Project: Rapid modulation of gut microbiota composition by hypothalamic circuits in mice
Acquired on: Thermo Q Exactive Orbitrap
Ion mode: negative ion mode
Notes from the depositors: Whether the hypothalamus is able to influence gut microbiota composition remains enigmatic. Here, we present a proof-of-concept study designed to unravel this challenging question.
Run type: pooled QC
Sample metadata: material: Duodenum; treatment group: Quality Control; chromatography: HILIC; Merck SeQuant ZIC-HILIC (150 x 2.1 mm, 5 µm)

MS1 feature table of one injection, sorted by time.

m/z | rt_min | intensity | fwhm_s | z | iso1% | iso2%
91.0017 | 3.09 | 5.2e5 | 32 | - | - | -
133.9930 | 3.09 | 2.6e5 | 16 | - | - | -
359.0112 | 3.09 | 1.9e5 | 10 | - | - | -
317.0186 | 3.09 | 1.0e5 | 16 | - | - | -
479.1926 | 3.09 | 9.1e4 | 16 | - | - | -
259.0129 | 3.09 | 9.0e4 | 16 | - | - | -
316.7391 | 3.19 | 5.4e5 | 13 | - | - | -
485.1559 | 3.19 | 4.3e5 | 10 | - | - | -
303.0027 | 3.19 | 4.0e5 | 16 | - | - | -
318.9322 | 3.19 | 3.8e5 | 10 | - | - | -
318.7373 | 3.19 | 3.0e5 | 13 | - | - | -
624.2535 | 3.19 | 2.7e5 | 16 | 1 | 31 | -
135.0324 | 3.19 | 1.9e5 | 62 | - | - | -
332.9477 | 3.19 | 8.6e4 | 10 | - | - | -
111.9764 | 3.25 | 5.7e5 | 16 | - | - | -
79.9575 | 3.25 | 4.6e5 | 16 | - | - | -
226.8018 | 3.25 | 2.7e5 | 26 | - | - | -
136.9925 | 3.25 | 1.8e5 | 16 | - | - | -
485.2210 | 3.25 | 1.1e5 | 23 | - | - | -
106.0058 | 3.25 | 5.8e4 | 88 | - | - | -
165.0563 | 3.25 | 4.6e4 | 69 | - | - | -
90.9933 | 3.25 | 4.2e4 | 88 | - | - | -
128.3212 | 3.30 | 3.6e5 | 13 | - | - | -
512.5794 | 3.30 | 2.5e5 | 13 | - | - | -
296.9814 | 3.30 | 2.2e5 | 16 | - | - | -
134.8959 | 3.30 | 2.2e5 | 16 | - | - | -
166.0156 | 3.30 | 1.4e5 | 29 | - | - | -
286.9994 | 3.30 | 1.1e5 | 13 | - | - | -
238.0550 | 3.30 | 1.0e5 | 16 | - | - | -
220.9628 | 3.30 | 9.0e4 | 75 | - | - | -
360.1494 | 3.30 | 8.3e4 | 13 | - | - | -
311.1686 | 3.30 | 7.3e4 | 20 | - | - | -
91.0131 | 3.30 | 6.2e4 | 82 | - | - | -
229.0871 | 3.30 | 5.4e4 | 82 | - | - | -
160.8980 | 3.30 | 5.2e4 | 39 | - | - | -
527.2671 | 3.35 | 8.3e5 | 10 | - | - | -
275.0228 | 3.35 | 8.0e5 | 10 | - | - | -
528.2623 | 3.35 | 7.5e5 | 13 | 1 | 35 | -
494.2580 | 3.35 | 6.6e5 | 13 | 1 | 35 | -
216.9816 | 3.35 | 5.9e5 | 13 | - | - | -
194.0465 | 3.35 | 5.8e5 | 13 | - | - | -
531.2984 | 3.35 | 5.6e5 | 13 | - | - | -
378.1596 | 3.35 | 5.6e5 | 13 | - | - | -
91.9908 | 3.35 | 4.1e5 | 16 | - | - | -
124.5755 | 3.35 | 3.5e5 | 13 | - | - | -
245.9843 | 3.35 | 3.2e5 | 13 | - | - | -
308.1176 | 3.35 | 2.4e5 | 13 | - | - | -
218.9657 | 3.35 | 2.3e5 | 36 | - | - | -
334.1332 | 3.35 | 2.1e5 | 13 | - | - | -
133.0155 | 3.35 | 2.0e5 | 43 | - | - | -
96.0099 | 3.35 | 1.8e5 | 43 | - | - | -
79.9566 | 3.35 | 1.7e5 | 10 | - | - | -
122.9771 | 3.35 | 1.6e5 | 16 | - | - | -
155.8752 | 3.35 | 1.5e5 | 13 | - | - | -
294.1015 | 3.35 | 1.5e5 | 13 | - | - | -
554.3165 | 3.35 | 1.5e5 | 10 | - | - | -
79.9534 | 3.35 | 1.3e5 | 16 | - | - | -
79.9548 | 3.35 | 1.3e5 | 20 | - | - | -
508.3281 | 3.35 | 1.1e5 | 23 | - | - | -
100.0048 | 3.35 | 9.3e4 | 16 | - | - | -
325.1846 | 3.35 | 9.0e4 | 13 | - | - | -
445.2086 | 3.35 | 8.4e4 | 20 | - | - | -
122.0010 | 3.35 | 7.7e4 | 95 | - | - | -
158.9921 | 3.35 | 7.3e4 | 29 | - | - | -
310.9318 | 3.35 | 5.0e4 | 23 | - | - | -
137.0004 | 3.35 | 4.8e4 | 46 | - | - | -
158.0107 | 3.35 | 4.6e4 | 20 | - | - | -
365.0703 | 3.41 | 8.6e5 | 16 | 1 | 21 | -
247.0029 | 3.41 | 8.1e5 | 13 | - | - | -
375.1664 | 3.41 | 6.2e5 | 13 | - | - | -
214.0186 | 3.41 | 4.9e5 | 10 | - | - | -
235.0494 | 3.41 | 2.2e5 | 10 | - | - | -
723.4983 | 3.41 | 2.1e5 | 29 | 1 | 52 | -
159.0309 | 3.41 | 1.6e5 | 10 | - | - | -
120.9978 | 3.41 | 1.2e5 | 10 | - | - | -
118.9054 | 3.41 | 1.1e5 | 23 | - | - | -
72.9933 | 3.41 | 9.1e4 | 26 | - | - | -
162.8951 | 3.41 | 5.4e4 | 33 | - | - | -
226.9969 | 3.46 | 9.6e5 | 20 | - | - | -
467.1922 | 3.46 | 6.6e5 | 17 | 1 | 25 | -
695.4680 | 3.46 | 3.6e5 | 23 | 1 | 33 | -
251.0522 | 3.46 | 2.9e5 | 16 | - | - | -
238.0215 | 3.46 | 2.1e5 | 20 | - | - | -
218.9973 | 3.46 | 1.8e5 | 20 | - | - | -
406.1544 | 3.46 | 1.0e5 | 20 | - | - | -
321.1558 | 3.46 | 9.1e4 | 13 | - | - | -
80.9656 | 3.46 | 8.8e4 | 23 | - | - | -
208.9862 | 3.46 | 4.4e4 | 39 | - | - | -
137.0255 | 3.46 | 4.3e4 | 30 | - | - | -
132.8691 | 3.52 | 6.6e5 | 23 | - | - | -
239.0775 | 3.52 | 5.8e5 | 10 | - | - | -
131.0361 | 3.52 | 4.2e5 | 10 | - | - | -
144.0678 | 3.52 | 4.1e5 | 23 | - | - | -
71.0139 | 3.52 | 2.7e5 | 26 | - | - | -
116.0367 | 3.52 | 2.6e5 | 20 | - | - | -
170.0470 | 3.52 | 2.4e5 | 13 | - | - | -
196.0081 | 3.52 | 2.2e5 | 13 | - | - | -
113.0258 | 3.52 | 2.0e5 | 23 | - | - | -
182.0235 | 3.52 | 1.6e5 | 13 | - | - | -
645.3441 | 3.52 | 1.2e5 | 13 | - | - | -
690.3192 | 3.52 | 1.1e5 | 56 | - | - | -
89.0223 | 3.52 | 9.8e4 | 46 | - | - | -
160.9924 | 3.52 | 9.5e4 | 13 | - | - | -
393.1953 | 3.52 | 8.4e4 | 23 | - | - | -
189.0542 | 3.52 | 8.0e4 | 13 | - | - | -
167.0393 | 3.52 | 6.8e4 | 13 | - | - | -
138.0321 | 3.52 | 5.6e4 | 39 | - | - | -
101.0254 | 3.52 | 5.6e4 | 43 | - | - | -
109.0420 | 3.52 | 5.6e4 | 26 | - | - | -
121.0308 | 3.52 | 5.4e4 | 52 | - | - | -
336.1125 | 3.52 | 5.2e4 | 26 | - | - | -
162.0408 | 3.52 | 4.5e4 | 10 | - | - | -
178.0268 | 3.52 | 4.1e4 | 52 | - | - | -
69.0095 | 3.52 | 3.9e4 | 36 | - | - | -
125.0005 | 3.52 | 3.5e4 | 23 | - | - | -
161.0108 | 3.52 | 3.2e4 | 52 | - | - | -
209.0421 | 3.57 | 7.3e5 | 20 | 1 | 16 | -
164.9873 | 3.57 | 6.1e5 | 16 | - | - | -
498.3048 | 3.57 | 5.2e5 | 20 | - | - | -
308.1537 | 3.57 | 3.0e5 | 20 | - | - | -
182.9975 | 3.57 | 2.7e5 | 26 | - | - | -
247.0630 | 3.57 | 1.9e5 | 23 | - | - | -
697.4835 | 3.57 | 1.8e5 | 26 | 1 | 38 | -
183.0059 | 3.57 | 1.5e5 | 13 | - | - | -
263.0382 | 3.57 | 1.0e5 | 13 | - | - | -
188.0362 | 3.57 | 6.7e4 | 13 | - | - | -
74.0249 | 3.57 | 6.5e4 | 13 | - | - | -
161.0274 | 3.57 | 5.6e4 | 13 | - | - | -
399.1663 | 3.57 | 5.4e4 | 13 | - | - | -
648.3453 | 3.57 | 5.4e4 | 36 | - | - | -
349.0026 | 3.57 | 4.6e4 | 33 | - | - | -
147.0442 | 3.57 | 4.1e4 | 13 | - | - | -
92.9755 | 3.57 | 3.3e4 | 16 | - | - | -
163.0161 | 3.57 | 2.9e4 | 39 | - | - | -
68.9958 | 3.63 | 9.5e5 | 72 | - | - | -
296.0810 | 3.63 | 2.8e5 | 17 | - | - | -
91.0082 | 3.63 | 2.1e5 | 62 | - | - | -
850.3686 | 3.63 | 1.8e5 | 17 | - | - | -
89.0281 | 3.63 | 1.0e5 | 26 | - | - | -
187.0428 | 3.63 | 7.4e4 | 55 | - | - | -
203.9978 | 3.63 | 6.9e4 | 17 | - | - | -
172.0274 | 3.63 | 6.1e4 | 43 | - | - | -
182.9246 | 3.63 | 5.5e4 | 65 | - | - | -
203.0567 | 3.63 | 5.5e4 | 20 | - | - | -
167.0030 | 3.63 | 5.1e4 | 17 | - | - | -
279.1016 | 3.63 | 4.7e4 | 20 | - | - | -
85.0048 | 3.63 | 4.2e4 | 49 | - | - | -
115.9220 | 3.63 | 3.4e4 | 43 | - | - | -
485.2225 | 3.63 | 3.2e4 | 17 | - | - | -
91.0193 | 3.63 | 2.9e4 | 33 | - | - | -
89.0026 | 3.63 | 2.7e4 | 20 | - | - | -
134.8663 | 3.68 | 7.7e5 | 43 | - | - | -
330.0241 | 3.68 | 3.8e5 | 20 | - | - | -
699.4993 | 3.68 | 3.7e5 | 43 | 1 | 43 | -
169.0516 | 3.68 | 3.1e5 | 43 | - | - | -
192.0345 | 3.68 | 2.3e5 | 20 | - | - | -
414.0649 | 3.68 | 2.2e5 | 17 | - | - | -
302.1358 | 3.68 | 1.3e5 | 20 | - | - | -
492.2263 | 3.68 | 9.2e4 | 26 | - | - | -
485.1653 | 3.68 | 8.8e4 | 17 | - | - | -
392.1420 | 3.68 | 7.4e4 | 20 | - | - | -
102.0207 | 3.68 | 6.9e4 | 78 | - | - | -
329.1467 | 3.68 | 6.5e4 | 13 | - | - | -
717.4731 | 3.68 | 5.8e4 | 20 | - | - | -
183.0571 | 3.68 | 5.1e4 | 68 | - | - | -
187.0986 | 3.68 | 3.6e4 | 20 | - | - | -
136.0528 | 3.68 | 3.4e4 | 33 | - | - | -
164.0478 | 3.68 | 3.3e4 | 39 | - | - | -
246.9410 | 3.68 | 3.0e4 | 13 | - | - | -
164.9951 | 3.68 | 2.2e4 | 33 | - | - | -
131.0474 | 3.74 | 8.3e5 | 13 | - | - | -
150.0363 | 3.74 | 6.9e5 | 16 | - | - | -
232.0652 | 3.74 | 6.6e5 | 13 | 1 | 10 | -
265.0674 | 3.74 | 4.8e5 | 13 | - | - | -
194.0426 | 3.74 | 4.6e5 | 13 | - | - | -
245.9842 | 3.74 | 3.2e5 | 16 | - | - | -
136.8643 | 3.74 | 3.1e5 | 52 | - | - | -
280.0785 | 3.74 | 2.8e5 | 13 | - | - | -
268.0307 | 3.74 | 2.7e5 | 20 | - | - | -
88.0411 | 3.74 | 1.8e5 | 13 | - | - | -
286.0414 | 3.74 | 1.8e5 | 20 | - | - | -
217.0835 | 3.74 | 1.7e5 | 16 | - | - | -
248.0777 | 3.74 | 1.7e5 | 13 | - | - | -
236.0051 | 3.74 | 1.7e5 | 16 | - | - | -
63.9925 | 3.74 | 1.4e5 | 13 | - | - | -
365.1322 | 3.74 | 1.2e5 | 13 | - | - | -
128.9843 | 3.74 | 1.1e5 | 56 | - | - | -
124.9852 | 3.74 | 1.0e5 | 13 | - | - | -
107.9950 | 3.74 | 9.1e4 | 16 | - | - | -
138.8614 | 3.74 | 5.9e4 | 39 | - | - | -
62.9853 | 3.74 | 5.8e4 | 13 | - | - | -
159.8878 | 3.74 | 5.6e4 | 16 | - | - | -
762.4956 | 3.74 | 5.6e4 | 13 | - | - | -
226.0574 | 3.74 | 5.1e4 | 13 | - | - | -
153.0317 | 3.74 | 4.9e4 | 26 | - | - | -
307.0850 | 3.74 | 4.2e4 | 16 | - | - | -
88.0045 | 3.74 | 3.3e4 | 36 | - | - | -
182.0312 | 3.74 | 2.7e4 | 26 | - | - | -
671.4662 | 3.79 | 4.4e5 | 36 | 1 | 43 | 16
304.0972 | 3.79 | 3.4e5 | 16 | - | - | -
367.0932 | 3.79 | 3.1e5 | 13 | - | - | -
444.2099 | 3.79 | 1.3e5 | 13 | - | - | -
91.9906 | 3.79 | 1.3e5 | 36 | - | - | -
61.9864 | 3.79 | 1.3e5 | 13 | - | - | -
335.1354 | 3.79 | 1.2e5 | 20 | - | - | -
734.4630 | 3.79 | 7.2e4 | 13 | 1 | 58 | -
150.9926 | 3.79 | 7.2e4 | 141 | - | - | -
191.9948 | 3.79 | 6.0e4 | 72 | - | - | -
166.0519 | 3.79 | 5.9e4 | 46 | - | - | -
507.2058 | 3.79 | 4.8e4 | 23 | - | - | -
140.0365 | 3.79 | 4.1e4 | 36 | - | - | -
223.0466 | 3.79 | 3.8e4 | 36 | - | - | -
198.0418 | 3.79 | 2.9e4 | 16 | - | - | -
142.0521 | 3.85 | 3.4e5 | 13 | - | - | -
378.1594 | 3.85 | 3.2e5 | 23 | - | - | -
333.0287 | 3.85 | 1.5e5 | 23 | - | - | -
403.1611 | 3.85 | 1.1e5 | 13 | - | - | -
393.0652 | 3.85 | 1.0e5 | 23 | - | - | -
91.0291 | 3.85 | 9.5e4 | 36 | - | - | -
231.0449 | 3.85 | 7.6e4 | 16 | - | - | -
186.0418 | 3.85 | 7.6e4 | 13 | - | - | -
181.9960 | 3.85 | 6.8e4 | 20 | - | - | -
176.0033 | 3.85 | 6.7e4 | 23 | - | - | -
283.0822 | 3.90 | 8.7e4 | 16 | - | - | -
647.3447 | 3.90 | 7.6e4 | 23 | - | - | -
340.0742 | 3.90 | 6.8e4 | 13 | - | - | -
221.0307 | 3.90 | 4.2e4 | 59 | - | - | -
530.2882 | 3.90 | 4.1e4 | 36 | - | - | -
497.9973 | 3.90 | 4.1e4 | 23 | - | - | -
482.2570 | 3.90 | 3.5e4 | 29 | - | - | -
133.9965 | 3.90 | 3.2e4 | 46 | - | - | -
173.0478 | 3.90 | 3.0e4 | 33 | - | - | -
291.0181 | 3.90 | 2.4e4 | 20 | - | - | -
306.1016 | 3.96 | 1.3e5 | 19 | - | - | -
112.9825 | 3.96 | 4.8e4 | 55 | - | - | -
139.0160 | 3.96 | 2.8e4 | 33 | - | - | -
499.3081 | 4.01 | 3.9e5 | 23 | - | - | -
182.9828 | 4.01 | 3.6e5 | 56 | - | - | -
498.3388 | 4.01 | 2.0e5 | 46 | - | - | -
349.1507 | 4.01 | 1.6e5 | 13 | - | - | -
497.9906 | 4.01 | 5.7e4 | 49 | - | - | -
304.0496 | 4.01 | 3.1e4 | 36 | - | - | -
68.9958 | 4.06 | 8.4e5 | 26 | - | - | -
498.3278 | 4.06 | 5.5e5 | 46 | 1 | 30 | -
258.9916 | 4.06 | 4.1e5 | 20 | - | - | -
397.0968 | 4.06 | 1.7e5 | 26 | 1 | 19 | -
249.0552 | 4.06 | 8.3e4 | 13 | - | - | -
543.2780 | 4.06 | 7.0e4 | 16 | - | - | -
140.0114 | 4.06 | 6.6e4 | 46 | - | - | -
313.0864 | 4.06 | 5.7e4 | 23 | - | - | -
70.9484 | 4.06 | 3.2e4 | 36 | - | - | -
91.0014 | 4.12 | 5.4e5 | 59 | - | - | -
498.2593 | 4.12 | 3.4e5 | 26 | - | - | -
124.5756 | 4.12 | 2.8e5 | 42 | - | - | -
194.9975 | 4.12 | 2.7e5 | 16 | - | - | -
176.0571 | 4.12 | 1.6e5 | 16 | - | - | -
507.2222 | 4.12 | 1.2e5 | 16 | - | - | -
498.3496 | 4.12 | 1.2e5 | 33 | - | - | -
479.1489 | 4.12 | 1.1e5 | 23 | - | - | -
334.0968 | 4.12 | 8.6e4 | 33 | - | - | -
201.0235 | 4.12 | 6.9e4 | 13 | - | - | -
277.5073 | 4.12 | 5.2e4 | 42 | - | - | -
498.5811 | 4.12 | 3.6e4 | 29 | - | - | -
328.1519 | 4.12 | 3.4e4 | 13 | - | - | -
105.0203 | 4.17 | 7.1e5 | 10 | - | - | -
373.1734 | 4.17 | 7.2e4 | 23 | - | - | -
480.2752 | 4.17 | 2.7e4 | 29 | - | - | -
329.0306 | 4.23 | 1.9e5 | 20 | - | - | -
90.9807 | 4.23 | 1.4e5 | 33 | - | - | -
239.0773 | 4.23 | 9.8e4 | 16 | - | - | -
171.0786 | 4.23 | 3.7e4 | 62 | - | - | -
484.2737 | 4.28 | 2.8e5 | 33 | 1 | 32 | -
226.0032 | 4.28 | 2.3e5 | 16 | - | - | -
394.1544 | 4.28 | 1.8e5 | 16 | - | - | -
173.0575 | 4.28 | 9.7e4 | 29 | - | - | -
303.0181 | 4.28 | 8.5e4 | 16 | - | - | -
494.3124 | 4.28 | 8.3e4 | 26 | - | - | -
758.3939 | 4.28 | 7.0e4 | 13 | - | - | -
179.0359 | 4.28 | 6.3e4 | 32 | - | - | -
217.0834 | 4.34 | 4.3e5 | 23 | 1 | 11 | -
128.0705 | 4.34 | 1.7e5 | 20 | - | - | -
259.0932 | 4.34 | 1.5e5 | 23 | - | - | -
716.3821 | 4.34 | 1.3e5 | 16 | - | - | -
280.0786 | 4.34 | 8.9e4 | 16 | - | - | -
237.0443 | 4.34 | 4.9e4 | 42 | - | - | -
128.3212 | 4.34 | 4.8e4 | 13 | - | - | -
312.0950 | 4.39 | 7.8e5 | 19 | 1 | 13 | -
163.0082 | 4.39 | 2.6e5 | 13 | - | - | -
556.3329 | 4.44 | 3.8e5 | 16 | 1 | 39 | -
527.2676 | 4.44 | 8.9e4 | 16 | - | - | -
478.2114 | 4.44 | 7.7e4 | 19 | - | - | -
261.1090 | 4.44 | 3.2e4 | 19 | - | - | -
68.9958 | 4.50 | 8.5e5 | 13 | - | - | -
103.0047 | 4.50 | 4.3e5 | 52 | - | - | -
528.2625 | 4.50 | 2.7e5 | 16 | 1 | 34 | -
218.0674 | 4.50 | 2.7e5 | 13 | - | - | -
329.1029 | 4.50 | 2.1e5 | 19 | - | - | -
771.5203 | 4.50 | 1.2e5 | 26 | 1 | 44 | -
511.2550 | 4.50 | 1.1e5 | 26 | - | - | -
769.5051 | 4.50 | 9.8e4 | 19 | 1 | 53 | -
371.1938 | 4.50 | 8.2e4 | 16 | - | - | -
545.2782 | 4.50 | 8.1e4 | 23 | - | - | -
376.1186 | 4.50 | 7.9e4 | 13 | - | - | -
376.1439 | 4.50 | 7.8e4 | 23 | - | - | -
439.1607 | 4.50 | 7.6e4 | 29 | - | - | -
302.0662 | 4.50 | 6.5e4 | 13 | - | - | -
186.0781 | 4.50 | 5.1e4 | 29 | - | - | -
561.2746 | 4.50 | 4.6e4 | 16 | - | - | -
158.0469 | 4.50 | 4.2e4 | 13 | - | - | -
192.0677 | 4.50 | 3.9e4 | 36 | - | - | -
79.9565 | 4.50 | 3.8e4 | 26 | - | - | -
171.0089 | 4.55 | 9.0e5 | 16 | - | - | -
773.5366 | 4.55 | 5.8e5 | 19 | 1 | 50 | -
182.9827 | 4.55 | 3.9e5 | 23 | - | - | -
241.0582 | 4.55 | 3.5e5 | 13 | - | - | -
775.5507 | 4.55 | 3.2e5 | 23 | 1 | 47 | -
173.0060 | 4.55 | 2.8e5 | 13 | - | - | -
288.1199 | 4.55 | 2.6e5 | 16 | - | - | -
282.0664 | 4.55 | 2.2e5 | 19 | - | - | -
289.0151 | 4.55 | 2.0e5 | 39 | - | - | -
91.9907 | 4.55 | 1.5e5 | 23 | - | - | -
270.1455 | 4.55 | 1.5e5 | 16 | - | - | -
359.1574 | 4.55 | 1.4e5 | 36 | - | - | -
251.0596 | 4.55 | 1.1e5 | 16 | - | - | -
92.0258 | 4.55 | 7.8e4 | 13 | - | - | -
324.0968 | 4.55 | 6.7e4 | 29 | - | - | -
401.1457 | 4.55 | 6.7e4 | 19 | - | - | -
351.1158 | 4.55 | 5.4e4 | 19 | - | - | -
203.0198 | 4.55 | 4.8e4 | 16 | - | - | -
247.0397 | 4.55 | 4.5e4 | 32 | - | - | -
365.0486 | 4.55 | 4.2e4 | 16 | - | - | -
745.5034 | 4.60 | 8.3e5 | 19 | 1 | 45 | -
135.0378 | 4.60 | 4.4e5 | 16 | - | - | -
225.0625 | 4.60 | 2.3e5 | 32 | - | - | -
156.0313 | 4.60 | 1.4e5 | 16 | - | - | -
134.9906 | 4.60 | 1.4e5 | 16 | - | - | -
96.9610 | 4.60 | 8.5e4 | 68 | - | - | -
191.0027 | 4.60 | 6.5e4 | 16 | - | - | -
761.5371 | 4.60 | 6.5e4 | 19 | - | - | -
385.2096 | 4.60 | 5.8e4 | 13 | - | - | -
387.1300 | 4.60 | 5.6e4 | 16 | - | - | -
131.0726 | 4.60 | 5.3e4 | 130 | - | - | -
143.0361 | 4.60 | 4.4e4 | 23 | - | - | -
180.9822 | 4.66 | 5.6e5 | 19 | - | - | -
175.0257 | 4.66 | 4.9e5 | 39 | - | - | -
71.0139 | 4.66 | 3.5e5 | 13 | - | - | -
182.9979 | 4.66 | 2.7e5 | 42 | - | - | -
263.0382 | 4.66 | 1.9e5 | 16 | - | - | -
229.0062 | 4.66 | 1.8e5 | 45 | - | - | -
183.0051 | 4.66 | 1.3e5 | 19 | - | - | -
226.0361 | 4.66 | 1.2e5 | 13 | - | - | -
241.0471 | 4.66 | 1.0e5 | 19 | - | - | -
290.0813 | 4.66 | 8.0e4 | 23 | - | - | -
304.0495 | 4.66 | 4.3e4 | 29 | - | - | -
128.9343 | 4.71 | 8.4e5 | 42 | - | - | -
131.0362 | 4.71 | 7.6e5 | 29 | 1 | 7 | -
255.0721 | 4.71 | 7.1e5 | 19 | 1 | 9 | -
239.0774 | 4.71 | 5.5e5 | 16 | - | - | -
119.0363 | 4.71 | 5.4e5 | 36 | - | - | -
296.0809 | 4.71 | 4.3e5 | 19 | 1 | 14 | -
113.0257 | 4.71 | 3.3e5 | 23 | - | - | -
83.0255 | 4.71 | 2.6e5 | 42 | - | - | -
350.1280 | 4.71 | 2.5e5 | 33 | 1 | 19 | -
533.1656 | 4.71 | 2.5e5 | 23 | 1 | 44 | -
347.1349 | 4.71 | 1.7e5 | 16 | - | - | -
276.9887 | 4.71 | 1.6e5 | 16 | - | - | -
148.0251 | 4.71 | 1.6e5 | 59 | - | - | -
182.0468 | 4.71 | 1.5e5 | 46 | - | - | -
101.0255 | 4.71 | 1.4e5 | 16 | - | - | -
132.0315 | 4.71 | 1.4e5 | 19 | - | - | -
211.0467 | 4.71 | 1.4e5 | 33 | - | - | -
138.0209 | 4.71 | 1.1e5 | 39 | - | - | -
278.9857 | 4.71 | 9.8e4 | 16 | - | - | -
240.0645 | 4.71 | 9.2e4 | 10 | - | - | -
118.9054 | 4.71 | 9.2e4 | 39 | - | - | -
166.0156 | 4.71 | 9.0e4 | 42 | - | - | -
84.0096 | 4.71 | 8.3e4 | 42 | - | - | -
138.0320 | 4.71 | 8.3e4 | 39 | - | - | -
133.0519 | 4.71 | 7.8e4 | 42 | - | - | -
249.0614 | 4.71 | 7.6e4 | 26 | - | - | -
499.2732 | 4.71 | 7.4e4 | 26 | - | - | -
263.0581 | 4.71 | 7.2e4 | 19 | - | - | -
166.0519 | 4.71 | 6.5e4 | 36 | - | - | -
105.0240 | 4.71 | 6.2e4 | 20 | - | - | -
112.9911 | 4.71 | 5.9e4 | 52 | - | - | -
140.9973 | 4.71 | 5.5e4 | 23 | - | - | -
198.0417 | 4.71 | 5.4e4 | 26 | - | - | -
219.0324 | 4.71 | 5.3e4 | 33 | - | - | -
267.0830 | 4.71 | 4.9e4 | 16 | - | - | -
721.5039 | 4.71 | 4.7e4 | 20 | - | - | -
396.0907 | 4.71 | 4.6e4 | 20 | - | - | -
543.2622 | 4.71 | 4.5e4 | 26 | - | - | -
244.9855 | 4.71 | 3.9e4 | 65 | - | - | -
136.8929 | 4.71 | 3.6e4 | 13 | - | - | -
91.0155 | 4.71 | 3.1e4 | 91 | - | - | -
291.0832 | 4.77 | 4.9e5 | 16 | - | - | -
168.0160 | 4.77 | 1.6e5 | 26 | - | - | -
130.9312 | 4.77 | 1.6e5 | 46 | - | - | -
124.0165 | 4.77 | 9.3e4 | 29 | - | - | -
329.0815 | 4.77 | 9.1e4 | 36 | - | - | -
